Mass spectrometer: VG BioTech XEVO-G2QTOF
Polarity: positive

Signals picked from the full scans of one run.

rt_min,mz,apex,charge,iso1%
5.11,355.126,6.2e2,-,-
5.11,127.039,3.8e2,-,-
5.12,207.063,4.3e2,-,-
5.12,171.151,6.0e2,-,-
5.12,182.986,4.7e2,-,-
5.12,110.021,5.0e2,-,-
5.12,575.174,4.1e2,-,-
5.12,575.279,3.7e2,-,-
5.12,575.183,3.7e2,-,-
5.13,356.122,4.0e2,-,-
5.13,573.268,6.0e2,-,-
5.14,343.118,4.2e2,-,-
5.14,470.123,3.4e2,-,-
5.14,807.360,7.6e2,-,-
5.14,488.133,6.1e2,-,-
5.14,169.977,6.8e2,-,-
5.14,182.989,4.2e2,-,-
5.14,335.063,3.6e2,-,-
5.15,808.366,4.6e2,-,-
5.15,459.133,3.8e2,-,-
5.15,470.117,4.6e2,-,-
5.15,488.125,3.5e2,-,-
5.15,575.183,5.0e2,-,-
5.16,199.988,3.2e2,-,-
5.16,130.967,5.6e2,-,-
5.16,192.067,5.4e2,-,-
5.16,205.122,3.7e2,-,-
5.18,192.063,3.6e2,-,-
5.18,111.020,5.5e2,-,-
5.18,182.985,5.5e2,-,-
5.20,152.017,4.2e2,-,-
5.23,130.065,7.1e2,-,-
5.23,304.081,5.9e2,-,-
5.23,305.089,7.2e2,-,-
5.24,335.097,5.4e2,-,-
5.24,337.113,4.9e2,-,-
5.24,575.164,3.9e2,-,-
5.24,305.099,3.8e2,-,-
5.24,535.180,3.5e2,-,-
5.24,176.071,5.1e2,-,-
5.24,517.174,4.5e2,-,-
5.24,305.082,4.4e2,-,-
5.25,209.152,3.7e2,-,-
5.26,207.065,6.7e2,-,-
5.26,171.993,3.4e2,-,-
5.26,543.205,3.5e2,-,-
5.26,535.177,4.8e2,-,-
5.27,207.069,7.7e2,-,-
5.27,169.978,7.1e2,-,-
5.27,433.106,3.7e2,-,-
5.27,154.992,3.6e2,-,-
5.27,517.164,4.0e2,-,-
5.28,207.064,8.2e2,-,-
5.28,823.351,5.3e2,-,-
5.28,279.098,3.6e2,-,-
5.28,535.181,4.8e2,1,48
5.28,128.952,5.9e2,-,-
5.28,287.049,5.6e2,-,-
5.28,576.187,4.6e2,1,34
5.29,823.335,5.2e2,1,44
5.29,207.066,7.5e2,-,-
5.30,433.114,8.8e2,-,-
5.30,186.955,8.1e2,-,-
5.30,111.021,7.1e2,-,-
5.30,287.058,5.8e2,-,-
5.31,199.988,3.6e2,-,-
5.31,433.109,5.6e2,-,-
5.32,433.122,3.7e2,-,-
5.32,182.990,3.3e2,-,-
5.33,576.171,3.8e2,-,-
5.34,236.115,3.4e2,-,-
5.34,110.020,5.1e2,-,-
5.34,182.989,4.3e2,-,-
5.36,207.065,6.3e2,-,-
5.36,182.985,5.3e2,-,-
5.36,323.259,3.4e2,-,-
5.36,186.957,8.4e2,-,-
5.37,576.181,4.2e2,-,-
5.37,575.191,5.4e2,-,-
5.39,544.213,4.1e2,-,-
5.39,335.058,3.2e2,-,-
5.42,111.020,5.7e2,-,-
5.42,366.038,3.4e2,-,-
5.42,317.049,4.3e2,-,-
5.43,192.146,4.8e2,-,-
5.43,207.103,3.5e2,-,-
5.43,596.109,3.8e2,1,27
5.43,189.092,8.9e2,-,-
5.43,543.222,5.9e2,-,-
5.43,507.185,3.6e2,-,-
5.44,163.112,7.4e2,-,-
5.44,403.180,5.1e2,-,-
5.44,137.095,5.2e2,-,-
5.44,366.040,3.5e2,-,-
5.44,526.198,7.4e2,-,-
5.44,317.051,3.4e2,-,-
5.45,597.125,3.3e2,-,-
5.45,581.166,7.0e2,1,38
5.45,403.172,5.8e2,-,-
5.45,189.089,4.9e2,-,-
5.46,507.189,3.9e2,-,-
5.46,231.047,3.5e2,-,-
5.46,110.020,4.4e2,-,-
5.46,403.178,3.6e2,-,-
5.47,154.992,5.1e2,-,-
5.47,543.200,3.5e2,-,-
5.47,525.193,7.9e2,-,-
5.47,182.986,5.6e2,-,-
5.48,543.213,4.8e2,-,-
5.48,171.994,3.8e2,-,-
5.48,182.988,6.1e2,-,-
5.49,191.141,8.4e2,-,-
5.49,186.956,9.2e2,-,-
5.50,328.208,8.5e2,-,-
5.50,130.967,7.4e2,-,-
5.50,199.988,4.1e2,-,-
5.52,182.985,4.7e2,-,-
5.52,154.993,4.2e2,-,-
5.53,335.063,4.0e2,-,-
5.53,154.989,5.0e2,-,-
5.53,207.138,5.0e2,-,-
5.53,225.151,5.5e2,-,-
5.54,154.993,3.3e2,-,-
5.54,225.147,4.8e2,-,-
5.55,171.992,3.8e2,-,-
5.56,110.020,5.3e2,-,-
5.56,182.987,4.3e2,-,-
5.57,112.018,3.8e2,-,-
5.57,111.021,8.4e2,-,-
5.58,128.954,4.1e2,-,-
5.59,199.987,3.7e2,-,-
5.59,110.021,5.6e2,-,-
5.60,128.951,4.5e2,-,-
5.60,112.019,3.6e2,-,-
5.61,160.077,3.8e2,-,-
5.61,191.146,4.7e2,-,-
5.62,110.019,4.3e2,-,-
5.63,171.993,4.2e2,-,-
5.63,179.108,4.0e2,-,-
5.63,160.080,3.3e2,-,-
5.64,191.143,5.2e2,-,-
5.64,110.023,4.3e2,-,-
5.64,603.281,3.8e2,-,-
5.64,191.145,5.4e2,-,-
5.64,540.201,7.2e2,-,-
5.65,182.985,5.4e2,-,-
5.65,128.950,4.2e2,-,-
5.65,619.274,5.7e2,-,-
5.65,540.187,3.8e2,-,-
5.65,629.261,7.2e2,-,-
5.65,663.269,7.3e2,-,-
5.65,631.272,3.7e2,-,-
5.66,649.289,3.7e2,-,-
5.66,154.992,3.7e2,-,-
5.66,631.281,7.2e2,-,-
5.67,128.949,3.7e2,-,-
5.67,603.276,5.7e2,1,44
5.67,629.250,3.7e2,1,61
5.67,585.276,3.4e2,-,-
5.68,110.020,4.6e2,-,-
5.68,524.198,4.0e2,-,-
5.68,182.991,3.4e2,-,-
5.69,647.264,6.1e2,-,-
5.69,647.287,5.2e2,-,-
5.70,181.120,3.3e2,-,-
5.70,111.020,7.2e2,-,-
5.71,182.985,5.0e2,-,-
5.71,601.257,3.3e2,-,-
5.72,154.991,5.7e2,-,-
5.74,130.969,4.2e2,-,-
5.75,188.203,6.2e2,-,-
5.75,130.966,5.5e2,-,-
5.76,206.068,5.4e2,-,-
5.76,112.017,4.1e2,-,-
5.78,110.020,5.0e2,-,-
5.78,139.989,3.8e2,-,-
5.78,130.967,6.3e2,-,-
5.79,171.995,3.5e2,-,-
5.79,154.990,4.1e2,-,-
5.80,128.952,4.0e2,-,-
5.80,111.021,6.0e2,-,-
5.83,169.977,6.6e2,-,-
5.83,112.018,4.2e2,-,-
5.84,128.954,3.9e2,-,-
5.85,182.986,5.2e2,-,-
5.86,141.961,3.6e2,-,-
5.87,128.951,4.0e2,-,-
5.89,110.019,3.6e2,-,-
5.90,169.973,5.0e2,-,-
5.92,154.991,5.9e2,-,-
5.92,182.985,4.2e2,-,-
5.92,128.952,4.0e2,-,-
5.94,169.978,7.5e2,-,-
5.94,110.020,5.5e2,-,-
5.96,204.143,3.3e2,-,-
5.97,192.066,4.6e2,-,-
5.97,128.954,4.0e2,-,-
5.97,128.951,4.2e2,-,-
5.98,154.992,5.1e2,-,-
5.98,111.018,5.0e2,-,-
